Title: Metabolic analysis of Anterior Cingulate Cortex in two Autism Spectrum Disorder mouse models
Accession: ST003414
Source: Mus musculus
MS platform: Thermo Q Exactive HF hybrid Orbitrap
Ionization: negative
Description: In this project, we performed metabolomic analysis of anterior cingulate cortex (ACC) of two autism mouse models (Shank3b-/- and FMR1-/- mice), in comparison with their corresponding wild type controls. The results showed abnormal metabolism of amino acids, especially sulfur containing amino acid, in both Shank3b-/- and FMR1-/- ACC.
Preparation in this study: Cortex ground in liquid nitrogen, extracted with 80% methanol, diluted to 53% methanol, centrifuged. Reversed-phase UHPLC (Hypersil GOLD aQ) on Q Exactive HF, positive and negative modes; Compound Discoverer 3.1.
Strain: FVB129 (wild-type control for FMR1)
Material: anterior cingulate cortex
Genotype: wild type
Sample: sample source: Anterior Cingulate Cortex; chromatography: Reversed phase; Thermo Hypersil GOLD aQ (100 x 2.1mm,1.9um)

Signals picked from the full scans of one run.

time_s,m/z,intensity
718,161.936,1.1e6
718,141.929,8.4e5
718,100.926,8.0e5
718,214.860,5.6e5
718,260.861,4.6e5
718,242.850,3.3e5
718,229.181,2.2e5
718,309.038,1.1e5
718,131.945,5.8e5
718,349.203,5.6e5
718,197.023,1.8e5
718,187.134,1.5e5
719,203.946,1.0e6
719,117.920,8.1e5
719,331.192,1.1e5
719,506.197,1.0e6
719,420.251,5.9e5
719,202.949,1.9e5
719,749.499,1.5e5
719,117.926,2.4e5
719,101.924,2.4e5
719,128.950,2.3e5
719,410.222,1.4e5
719,132.943,1.4e5
719,350.206,1.3e5
720,140.931,1.9e5
720,261.861,1.3e5
720,270.208,3.2e5
720,274.877,2.2e5
720,116.952,2.2e5
720,236.040,1.1e5
721,144.924,1.1e5
721,377.201,6.6e5
721,258.865,1.5e5
721,327.218,1.2e5
722,376.217,2.5e5
722,116.953,1.5e5
722,211.135,1.1e5
723,283.192,2.3e5
723,245.176,2.2e5
723,115.916,1.7e5
723,375.219,1.3e5
723,239.034,1.2e5
723,136.892,1.1e6
723,163.841,1.1e5
724,325.149,5.1e5
724,119.925,2.2e5
724,132.901,2.0e5
724,257.974,1.7e5
724,771.340,1.2e5
724,429.173,1.1e5
724,613.118,1.0e5
725,244.955,1.1e6
725,111.297,1.1e6
725,511.088,1.0e6
725,485.092,9.9e5
725,243.959,7.6e5
725,555.095,6.4e5
725,499.177,5.7e5
725,585.017,5.4e5
725,111.300,4.4e5
725,498.180,4.3e5
725,611.014,4.2e5
725,135.895,3.8e5
725,265.108,3.6e5
725,562.126,3.2e5
725,510.092,3.1e5
725,111.548,2.9e5
725,421.143,2.9e5
725,599.103,2.9e5
725,554.099,2.9e5
725,217.962,2.5e5
725,242.962,2.3e5
725,586.195,1.9e5
725,598.107,1.9e5
725,173.028,1.9e5
725,779.327,1.9e5
725,587.193,1.7e5
725,542.188,1.7e5
725,385.166,1.6e5
725,152.020,1.6e5
725,543.184,1.5e5
725,279.128,1.4e5
725,569.112,1.4e5
725,137.892,1.3e5
725,610.017,1.2e5
725,165.838,1.2e5
725,111.551,1.2e5
725,613.189,1.1e5
725,421.118,1.1e5
725,411.163,1.0e5
725,612.191,1.0e5
725,457.205,2.5e5
725,446.018,1.7e5
725,443.189,9.9e4
726,115.925,3.3e5
726,162.935,2.0e5
726,241.181,5.4e5
726,143.925,3.9e5
726,249.117,3.2e5
